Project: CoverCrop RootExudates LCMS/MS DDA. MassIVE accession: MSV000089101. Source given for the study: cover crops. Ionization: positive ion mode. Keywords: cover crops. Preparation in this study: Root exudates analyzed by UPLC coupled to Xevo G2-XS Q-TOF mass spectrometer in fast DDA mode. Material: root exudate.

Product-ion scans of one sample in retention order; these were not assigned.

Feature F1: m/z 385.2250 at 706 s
107.0880: 39
110.1075: 52
139.1127: 48
152.0836: 44
163.0647: 57
175.0520: 45
185.1248: 35
195.0707: 83
195.1180: 87
201.1638: 36
203.0921: 51
273.1226: 40
287.1088: 53
287.1736: 47
293.1704: 35
293.1927: 60
311.1792: 38
330.3110: 61
341.1382: 64
344.2115: 36
344.2926: 100
345.2769: 53

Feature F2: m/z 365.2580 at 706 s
105.0693: 21
107.0856: 26
109.1030: 63
123.1221: 66
165.1647: 21
171.0841: 21
173.1365: 40
177.0872: 23
181.1077: 76
183.1401: 24
187.1462: 32
191.0765: 30
192.1142: 27
219.1420: 39
221.0966: 23
221.1216: 24
262.1588: 28
272.2542: 51
313.2961: 28
325.2227: 41
333.1516: 45
365.2598: 100

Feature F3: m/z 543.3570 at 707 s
117.0910: 100
118.0960: 38
140.0769: 83
149.0990: 65
157.0995: 83
175.1352: 36
176.0240: 35
248.0807: 35
268.1991: 62
269.2187: 39
277.1487: 35
299.1825: 35
362.9222: 90
379.4086: 54
379.4266: 39
380.4350: 44
382.1868: 35
390.1479: 53
399.2554: 67
462.2819: 33
463.1842: 33
502.3279: 69

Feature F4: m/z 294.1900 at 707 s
105.0738: 60
109.1065: 22
119.0895: 38
133.0767: 30
195.1022: 26
196.1056: 36
196.1142: 54
208.1159: 64
209.1172: 100
210.1251: 53
224.1517: 30
237.1565: 74
238.1702: 17
250.1649: 20
251.1804: 44
252.1562: 17
253.1147: 16
265.1525: 22
265.1813: 28
278.1945: 25
279.1990: 44
280.1219: 33

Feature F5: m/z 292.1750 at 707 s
157.1079: 21
165.0811: 16
196.1122: 22
207.0977: 22
207.1064: 81
208.1115: 97
220.1116: 26
221.1224: 55
222.1313: 19
235.1335: 29
237.1511: 16
249.0480: 16
249.1472: 64
250.1609: 20
263.1650: 31
264.1673: 16
277.0874: 34
277.0959: 100
277.1069: 51
278.0800: 16
278.1018: 22
292.1741: 76

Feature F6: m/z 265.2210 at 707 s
67.0559: 30
69.0659: 22
77.0375: 39
79.0527: 21
81.0690: 39
83.0865: 44
91.0539: 20
95.0847: 65
105.0706: 23
107.0821: 21
107.0867: 24
109.0973: 63
135.1138: 23
156.0854: 25
174.1342: 22
177.1692: 31
209.1232: 28
222.1357: 31
223.1434: 100
223.9841: 28
224.0608: 30
251.1699: 34

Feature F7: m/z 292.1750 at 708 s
153.0751: 14
207.1076: 49
221.1055: 27
221.1167: 16
221.1269: 16
222.1257: 17
222.1397: 16
235.1330: 17
235.1419: 14
236.1148: 12
249.1544: 74
250.1518: 17
250.1635: 43
262.0753: 24
263.0731: 13
263.1649: 20
264.0890: 13
276.0937: 16
276.1315: 12
277.0903: 100
278.0874: 17
292.1788: 20

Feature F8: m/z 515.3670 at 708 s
119.0901: 6
125.0769: 5
131.0854: 7
138.0692: 7
260.1101: 7
265.1501: 21
271.0458: 5
274.1740: 11
313.3747: 5
322.1888: 6
345.2532: 8
352.3938: 100
415.3214: 6
415.3404: 5
427.0595: 6
443.3650: 12
449.6862: 9
451.3595: 7
472.4554: 9
473.2532: 5
474.2757: 6
474.3240: 5

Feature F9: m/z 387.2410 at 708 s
127.1191: 24
135.1194: 36
137.0982: 17
160.1167: 15
167.0490: 24
189.0699: 17
205.0733: 15
225.1741: 62
243.1205: 19
261.1509: 19
281.2333: 17
306.2818: 22
317.1955: 24
337.2984: 26
346.2275: 32
347.2399: 28
351.2752: 17
369.0662: 17
369.2653: 100
369.3271: 19
370.2567: 20
387.2416: 16

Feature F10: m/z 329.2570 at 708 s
83.0833: 56
85.1049: 44
91.0273: 57
97.0996: 78
105.0372: 61
115.0649: 100
121.0911: 35
123.1234: 38
130.0835: 39
133.0677: 64
175.0727: 35
177.1112: 36
189.1486: 47
205.0900: 38
212.9728: 56
220.0649: 48
227.1798: 47
233.1969: 40
246.1249: 49
250.1633: 64
255.2011: 52
273.1713: 35

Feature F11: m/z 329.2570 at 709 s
58.0744: 43
67.0562: 43
83.0850: 100
95.0845: 78
97.0988: 41
107.0838: 41
116.0624: 43
131.0559: 67
171.1080: 54
175.0671: 67
186.1320: 57
199.1417: 55
203.1469: 47
216.0865: 55
237.1486: 45
247.1469: 47
267.2199: 43
273.1729: 62
289.1726: 92
294.2173: 45
300.1855: 57
315.1749: 57

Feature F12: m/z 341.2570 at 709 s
77.0107: 29
81.0687: 47
95.0865: 40
123.1171: 100
123.1239: 32
125.1340: 87
135.1192: 48
141.1672: 37
178.1322: 35
188.1505: 29
216.1383: 51
216.1475: 59
229.1802: 39
231.1918: 34
244.1835: 39
269.1285: 52
285.1323: 35
295.1579: 29
300.1755: 28
301.0718: 72
313.1671: 28
324.2437: 32

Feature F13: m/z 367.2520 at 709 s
88.0733: 38
93.0342: 28
108.0587: 29
123.1233: 22
167.0699: 23
170.1083: 35
181.1101: 41
207.0942: 28
213.0737: 33
220.9577: 27
226.0853: 23
237.0819: 26
237.1756: 25
246.1253: 46
269.0965: 44
279.1301: 23
287.0060: 24
307.1450: 50
326.3081: 24
349.2606: 26
350.2067: 100
350.2797: 23

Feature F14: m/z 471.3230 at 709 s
143.0850: 36
162.0985: 47
211.1259: 42
212.1370: 32
241.1105: 55
243.0943: 34
259.1744: 63
267.7608: 29
301.0976: 38
301.1427: 53
302.1370: 41
315.1620: 30
356.2264: 38
361.2738: 72
403.2866: 33
410.3524: 47
411.2488: 100
411.3593: 62
412.2490: 71
413.3258: 34
415.9683: 39
431.2930: 92

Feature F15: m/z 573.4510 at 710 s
236.1375: 100
238.1417: 7
409.4603: 9
468.0585: 10
513.4449: 6

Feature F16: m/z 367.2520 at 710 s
141.0696: 49
145.1121: 36
158.0953: 32
184.1398: 56
213.0779: 75
223.0909: 34
237.0729: 45
239.0929: 42
241.1035: 75
250.1856: 47
251.0974: 32
255.1634: 40
262.1256: 38
265.1445: 52
286.1752: 95
293.1342: 32
317.2181: 35
326.3061: 56
327.2859: 100
350.1999: 45
350.2253: 33
351.2178: 56

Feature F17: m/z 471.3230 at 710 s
131.0930: 21
167.9953: 22
171.0015: 34
181.1283: 24
189.0143: 51
207.0984: 36
211.1278: 42
211.1424: 22
220.1477: 100
277.0845: 21
288.0961: 28
313.1091: 22
330.1822: 32
359.1359: 61
359.1503: 53
401.3686: 32
411.2294: 27
411.2451: 56
412.2553: 56
428.2094: 28
431.2279: 21
431.2641: 37

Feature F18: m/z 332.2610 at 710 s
95.0883: 54
98.0655: 54
106.0710: 24
112.1152: 24
121.0999: 26
137.1370: 27
151.0326: 33
175.0556: 100
175.1540: 43
176.0650: 36
177.1740: 28
189.0750: 24
203.0972: 88
206.1418: 35
222.1058: 29
259.1367: 26
263.1294: 40
274.9750: 30
287.2711: 52
306.0392: 26
316.2136: 30
317.8919: 33

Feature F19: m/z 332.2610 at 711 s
81.0697: 50
95.0898: 76
133.0647: 50
143.0911: 95
152.1121: 52
161.0456: 54
175.0556: 100
176.1466: 50
177.0983: 50
188.1477: 66
190.1281: 78
207.1023: 50
217.1967: 99
223.1147: 50
244.1665: 68
247.2369: 87
248.1441: 64
249.1583: 50
262.2182: 58
275.1716: 87
291.1695: 56
292.2253: 56

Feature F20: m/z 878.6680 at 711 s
664.1107: 1
714.5494: 41
715.5408: 5
715.5631: 9
818.5368: 3
833.2486: 1
857.0143: 2
878.6634: 100

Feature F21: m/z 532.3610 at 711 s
117.0937: 74
159.1145: 52
188.1031: 60
189.1101: 29
205.1485: 37
235.2135: 85
250.1732: 64
270.2277: 34
277.0065: 30
277.1458: 32
308.9095: 40
323.1419: 32
347.2304: 100
390.1640: 37
392.1612: 56
409.7085: 32
430.1809: 30
468.3375: 34
469.7563: 37
487.3916: 34
490.1686: 33
514.3171: 37

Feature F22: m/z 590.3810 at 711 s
155.0735: 4
173.0924: 9
196.0112: 4
210.1309: 5
235.1644: 4
249.1446: 4
276.1249: 4
282.2811: 4
324.1846: 4
345.2454: 4
347.3258: 5
362.6733: 7
427.4939: 4
461.7806: 4
488.4551: 7
517.3980: 4
528.4161: 4
549.0658: 4
551.2541: 4
554.8766: 12
572.4545: 7
590.3796: 100

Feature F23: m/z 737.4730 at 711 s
137.0939: 1
140.0636: 2
171.1012: 2
174.0343: 2
218.0990: 1
237.0428: 1
305.2124: 1
329.1069: 2
349.0941: 3
397.2432: 1
437.1816: 2
460.2694: 2
461.2540: 2
488.8386: 5
507.3487: 2
517.2867: 2
543.2167: 2
574.4460: 1
574.4983: 1
673.3878: 2
691.4138: 2
737.4786: 100

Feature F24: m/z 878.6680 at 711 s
508.4178: 2
516.3189: 1
604.6442: 1
700.1371: 1
714.5276: 9
714.5524: 28
715.5571: 8
721.3567: 1
796.9844: 1
803.2532: 1
811.3406: 1
862.4805: 1
878.6637: 100

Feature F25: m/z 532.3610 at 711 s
111.0425: 69
115.0739: 37
117.0949: 78
133.0874: 52
184.9787: 34
190.1175: 31
205.0936: 35
230.1761: 44
259.0659: 63
277.2029: 31
293.0688: 100
305.1406: 61
363.1808: 31
370.2436: 45
431.2492: 34
450.9449: 38
471.9614: 52
482.2228: 34
490.2332: 34
493.3253: 34
515.3130: 39
530.0847: 34

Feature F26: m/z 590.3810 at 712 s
94.0687: 5
132.9930: 9
141.9217: 6
268.7773: 5
281.2899: 10
283.1104: 5
291.1624: 6
292.1447: 8
311.1707: 15
332.0320: 6
343.2084: 5
363.3936: 9
406.3030: 5
426.3145: 6
437.2234: 5
494.2585: 5
541.2718: 5
550.3169: 7
554.4644: 13
554.8697: 8
572.3104: 6
590.3725: 100

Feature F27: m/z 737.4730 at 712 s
273.1488: 46
307.0371: 80
381.7560: 44
383.3066: 42
393.3255: 84
488.1399: 66
518.1776: 50
535.3613: 44
547.2314: 44
553.3866: 46
562.2509: 64
564.3809: 46
574.4954: 48
574.5370: 48
635.7881: 42
639.4196: 100
671.7771: 68
689.4407: 56
692.3288: 66
709.9783: 100
720.2121: 52
722.6647: 50

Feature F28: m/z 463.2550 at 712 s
261.1811: 4
355.0013: 3
355.2242: 100
356.2306: 13
379.1666: 3

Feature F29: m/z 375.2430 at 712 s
133.0953: 26
137.1354: 53
163.0609: 26
165.0750: 32
167.0721: 26
183.1231: 29
187.1504: 30
192.1852: 31
195.9220: 30
196.1253: 29
215.0967: 75
215.1828: 27
217.0941: 30
256.1812: 32
266.9973: 48
268.9966: 100
270.0025: 99
317.1473: 31
323.2772: 51
335.2425: 47
357.2635: 27
375.2414: 27

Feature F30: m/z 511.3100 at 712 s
81.0712: 36
101.0566: 39
123.9339: 39
133.0887: 49
156.1102: 36
233.1099: 63
254.2509: 41
256.0523: 36
289.1862: 37
327.2040: 44
354.0562: 47
361.2211: 49
384.8343: 41
430.3328: 100
470.2349: 46
470.2662: 44
471.0398: 56
471.2985: 44
471.3411: 37
471.3586: 76
475.3733: 49
493.3181: 76

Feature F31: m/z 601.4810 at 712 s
151.1491: 31
182.1259: 41
236.1515: 27
291.1242: 38
292.2034: 100
295.1835: 41
299.0501: 27
347.1618: 45
359.2872: 28
407.0551: 31
438.3033: 32
459.2813: 30
480.2537: 26
500.2563: 34
504.3849: 49
516.3151: 66
530.3818: 30
541.3954: 27
541.8840: 30
543.3460: 55
557.2689: 46

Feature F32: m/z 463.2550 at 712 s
355.2249: 100
356.2285: 16

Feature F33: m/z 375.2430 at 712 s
163.0624: 33
169.1058: 34
175.0036: 27
189.0784: 45
189.1617: 30
204.0905: 37
217.1037: 29
219.1131: 41
231.1239: 33
233.1397: 32
245.0497: 33
263.0865: 86
268.9891: 91
269.0013: 100
286.0560: 32
293.1509: 33
301.1036: 31
317.2773: 35
325.2953: 54
334.2223: 39
357.0797: 38
357.2471: 37

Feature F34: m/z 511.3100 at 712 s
89.0625: 28
125.0937: 27
141.1559: 96
195.9660: 27
205.0215: 27
236.1537: 32
257.2636: 45
260.2094: 28
283.1979: 28
291.1588: 32
293.0522: 100
315.1685: 33
332.2545: 53
388.2552: 55
395.3175: 39
399.1940: 29
453.3130: 28
463.2515: 33
471.2763: 56
471.3596: 39
493.3506: 39
494.3631: 39

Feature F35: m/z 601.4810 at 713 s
165.0857: 69
193.1104: 36
249.1931: 64
250.1861: 38
267.1577: 39
282.2429: 34
292.1941: 80
437.7303: 46
438.4940: 45
441.4039: 34
474.2748: 100
474.3977: 76
496.8183: 39
517.3024: 45
547.0578: 41
558.0036: 47
560.3052: 35
561.2939: 49
570.0094: 55
570.3514: 70
577.8245: 35
583.4705: 41

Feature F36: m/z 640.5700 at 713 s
255.2275: 4
255.2364: 5
283.2635: 100
284.2697: 13
311.2961: 7

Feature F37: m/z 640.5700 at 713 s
255.2332: 12
283.2639: 100
284.2668: 7
311.2951: 7

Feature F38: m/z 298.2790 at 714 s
88.0768: 4
102.0879: 5
184.1155: 3
228.1804: 3
256.2658: 100
257.2645: 9
257.2769: 3
265.0220: 6
281.0496: 13

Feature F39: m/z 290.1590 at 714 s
81.0771: 20
140.0657: 31
232.1017: 23
232.1249: 25
233.1054: 22
233.1202: 24
234.1351: 65
235.1124: 17
246.1286: 55
248.1057: 17
248.1460: 100
248.1607: 19
249.1383: 40
260.1419: 38
260.1555: 35
261.1294: 19
261.1509: 58
261.1611: 30
262.1311: 19
274.1706: 21
275.1608: 50
275.1710: 56

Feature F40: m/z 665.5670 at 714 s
115.0859: 27
157.1013: 3
237.2193: 4
238.2409: 3
333.2871: 6
333.3019: 3
351.3010: 100
352.2812: 5
352.2979: 13
352.3108: 10
369.3104: 53
370.3201: 8
387.3127: 7
411.3648: 6
577.4174: 4
597.3347: 4
647.5765: 8
648.5753: 8
649.5218: 5

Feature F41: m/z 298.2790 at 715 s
88.0775: 4
102.0949: 8
117.1195: 3
200.1481: 3
256.2629: 100
256.2859: 4
257.2688: 12
265.0237: 5
281.0497: 8

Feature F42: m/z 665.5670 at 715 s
115.0858: 45
115.0940: 22
116.0920: 8
141.0661: 7
157.1001: 7
237.2210: 11
333.2828: 6
333.2994: 8
351.3008: 100
352.2786: 4
352.3109: 10
352.3351: 4
369.3137: 84
370.3217: 14
387.3126: 13
387.3318: 7
411.3574: 7
481.7660: 6
502.5052: 4
503.3662: 4
647.5662: 7
648.5786: 8

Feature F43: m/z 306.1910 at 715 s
98.0280: 33
112.1146: 37
119.0613: 85
180.0907: 36
181.1022: 48
208.1193: 49
210.1295: 74
218.1179: 57
221.1806: 42
222.1305: 49
236.1252: 45
236.1424: 35
250.1286: 58
250.1613: 100
251.1022: 33
251.1154: 34
262.1550: 47
264.1632: 47
264.1768: 56
291.1038: 39
291.1986: 55
292.1921: 45

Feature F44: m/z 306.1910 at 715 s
109.1032: 35
140.1069: 33
166.0552: 36
169.1066: 31
184.1345: 25
208.1153: 87
213.1305: 26
222.1167: 29
222.1301: 100
233.1405: 44
234.9686: 38
235.1399: 77
236.1497: 90
246.1256: 25
249.1564: 56
250.1671: 82
251.0651: 40
251.1706: 39
263.1659: 74
264.1331: 26
277.1729: 29
292.1166: 48

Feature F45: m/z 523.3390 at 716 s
87.0474: 100
95.0892: 61
109.1015: 36
157.0524: 39
180.1081: 42
235.1684: 36
251.1284: 38
267.1614: 56
278.1956: 95
301.1163: 36
309.1823: 36
321.2432: 79
349.2298: 52
367.1777: 42
393.6711: 36
407.2686: 47
421.2010: 36
441.3322: 47
442.8145: 38
481.2941: 41
483.3394: 55
483.3618: 44

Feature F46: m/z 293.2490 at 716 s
67.0543: 99
81.0714: 68
83.0870: 60
91.0547: 89
93.0692: 88
93.0754: 66
109.0982: 95
109.1044: 46
196.1165: 100
208.1111: 66
209.1154: 42
210.1277: 86
222.1275: 62
223.1190: 44
224.1401: 42
224.1529: 77
236.1458: 82
237.1548: 48
238.1681: 67
251.1653: 45
276.0934: 59
278.0959: 52

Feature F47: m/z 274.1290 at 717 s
81.0691: 11
88.0788: 10
91.0556: 8
93.0700: 18
95.0879: 11
121.1008: 5
135.1151: 4
135.1225: 6
149.1315: 5
244.1149: 18
258.1340: 11
259.1365: 100
260.1388: 23
274.1250: 7

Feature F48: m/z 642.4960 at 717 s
89.0610: 9
95.0948: 5
117.0914: 5
133.0867: 18
135.1267: 5
177.1064: 4
177.1151: 10
213.0340: 4
221.1356: 4
299.2900: 8
315.1729: 3
415.2568: 10
418.2911: 8
431.3344: 6
482.7292: 10
483.9218: 4
501.3717: 100
502.3409: 5
502.3735: 36
601.2204: 4
625.5034: 8
626.5009: 5

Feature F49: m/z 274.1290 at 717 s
91.0492: 4
91.0533: 6
93.0684: 9
121.1013: 6
258.1307: 11
259.1392: 100
260.1040: 6
260.1412: 8
261.1508: 5
272.1465: 6

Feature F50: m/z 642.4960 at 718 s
89.0597: 14
93.0772: 8
117.0940: 10
133.0868: 59
175.1021: 10
177.1098: 19
177.1202: 10
210.9702: 8
238.1389: 11
239.2390: 10
297.2206: 9
299.2972: 8
299.3101: 8
375.1243: 11
415.2563: 8
416.2868: 17
501.3689: 100
502.3685: 23
503.3864: 13
602.3307: 7
625.4788: 22
625.5337: 14

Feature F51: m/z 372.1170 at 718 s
121.0657: 5
149.0936: 8
149.1013: 10
167.9941: 4
260.0203: 36
261.0195: 7
316.0823: 100
317.0872: 13

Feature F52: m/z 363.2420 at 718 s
105.0753: 35
145.1088: 36
148.0466: 27
149.0504: 25
150.0461: 32
163.0599: 100
163.1498: 33
179.0855: 25
187.1261: 31
187.1469: 36
189.1599: 38
202.1059: 34
217.0630: 25
217.2029: 25
219.1157: 37
305.2127: 31
313.2963: 35
322.3073: 29
345.1702: 25
346.2527: 25
346.2766: 36
363.2379: 27

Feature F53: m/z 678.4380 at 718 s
87.0458: 32
149.0961: 31
323.2106: 30
350.3078: 36
365.3152: 56
365.3362: 53
382.3207: 26
411.7868: 25
466.7991: 34
502.6972: 34
514.4923: 100
522.1584: 29
529.2868: 48
532.3179: 31
553.3547: 85
620.5615: 28
624.7501: 32
625.7667: 43
632.4692: 29
637.3115: 33
645.4517: 41
666.2739: 26

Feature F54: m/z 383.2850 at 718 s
93.0313: 35
121.0334: 88
123.1180: 64
133.0997: 48
144.9594: 31
153.0533: 44
157.1069: 51
179.0732: 52
205.0823: 34
209.1317: 39
223.0949: 75
231.1188: 34
247.1536: 32
248.0014: 36
249.0910: 44
251.7309: 40
255.8651: 51
257.8781: 45
281.1404: 100
286.1405: 32
307.7148: 35
367.2555: 48

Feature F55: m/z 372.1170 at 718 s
121.0670: 4
149.0961: 12
149.1031: 3
260.0204: 39
261.0219: 4
316.0831: 100
317.0874: 13

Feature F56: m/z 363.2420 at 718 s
71.0837: 56
123.1200: 83
131.0834: 54
133.1090: 42
147.1177: 47
161.1392: 84
163.0557: 50
177.1635: 39
205.0984: 44
217.1935: 41
220.1200: 42
229.1983: 45
257.2724: 100
261.0948: 59
261.1704: 33
286.8496: 33
289.1883: 44
289.2040: 37
292.1816: 44
294.1638: 39
317.1420: 36
347.2675: 36

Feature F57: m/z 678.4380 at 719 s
129.1022: 3
195.1264: 3
239.1880: 1
332.2798: 3
347.3177: 1
356.2937: 1
375.2277: 2
383.3251: 9
383.3406: 3
416.0593: 1
440.3038: 1
472.9537: 1
497.2885: 2
504.2016: 1
514.4819: 2
514.5111: 2
596.9134: 1
622.3921: 3
631.4758: 1
637.3596: 1
649.3977: 1
678.4468: 100

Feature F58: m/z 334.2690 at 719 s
79.0558: 97
107.0915: 65
107.9739: 48
110.0732: 41
135.1188: 48
144.1330: 41
149.0402: 43
163.0396: 50
163.0602: 95
165.0521: 48
178.0865: 48
181.0682: 69
193.1071: 52
209.1254: 81
216.1448: 59
222.0227: 52
249.1682: 45
249.1949: 48
262.2300: 50
279.1700: 78
294.2341: 100
305.2000: 83

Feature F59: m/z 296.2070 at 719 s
88.0805: 35
130.1613: 17
134.0671: 20
134.0894: 46
134.0947: 100
134.1033: 47
157.0881: 18
184.1087: 40
197.1187: 27
198.1264: 25
203.1891: 22
210.1322: 46
225.1450: 22
226.1281: 33
238.1621: 40
240.1517: 27
256.2703: 51
266.0963: 25
267.1246: 30
281.1190: 29
281.1361: 19
296.2098: 38

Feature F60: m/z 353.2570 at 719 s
81.0726: 62
83.0853: 43
95.0841: 53
96.0895: 55
107.0831: 32
123.1187: 36
135.1221: 27
137.1319: 35
149.1298: 38
151.1458: 61
164.0853: 28
165.1640: 33
177.1651: 52
191.1865: 39
225.0826: 32
228.2348: 100
242.1632: 31
283.2157: 34
297.2330: 31
311.1808: 27
312.3413: 33
336.2805: 36

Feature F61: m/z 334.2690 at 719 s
69.0699: 47
93.0698: 51
113.0035: 49
119.0801: 63
119.0892: 56
140.1103: 54
141.0624: 60
146.0622: 49
147.1185: 72
162.1362: 67
204.0952: 51
205.1265: 60
213.1306: 79
238.1562: 58
239.1406: 65
262.2046: 49
263.1655: 100
263.2465: 56
264.0189: 58
266.1468: 58
316.1747: 54
319.2309: 49

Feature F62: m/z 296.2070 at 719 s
106.0658: 17
106.0737: 23
134.0918: 37
134.0990: 100
144.9377: 18
157.0910: 20
165.0480: 18
169.0904: 22
171.1156: 34
175.9586: 41
184.1046: 30
184.1178: 29
186.1937: 25
224.1402: 51
225.1514: 48
226.2569: 27
236.1542: 33
255.2206: 52
255.2270: 20
256.2643: 68
267.1789: 25
282.2311: 33

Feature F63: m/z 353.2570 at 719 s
81.0784: 38
95.0838: 24
109.0985: 58
123.1115: 46
125.1379: 24
133.0679: 24
151.1512: 38
164.1516: 26
165.0868: 31
173.1004: 26
177.1635: 33
189.1634: 23
193.1258: 32
225.1769: 23
228.1886: 29
228.2314: 100
228.2460: 29
237.1600: 57
251.1278: 22
253.1059: 29
281.2109: 24
312.3332: 30
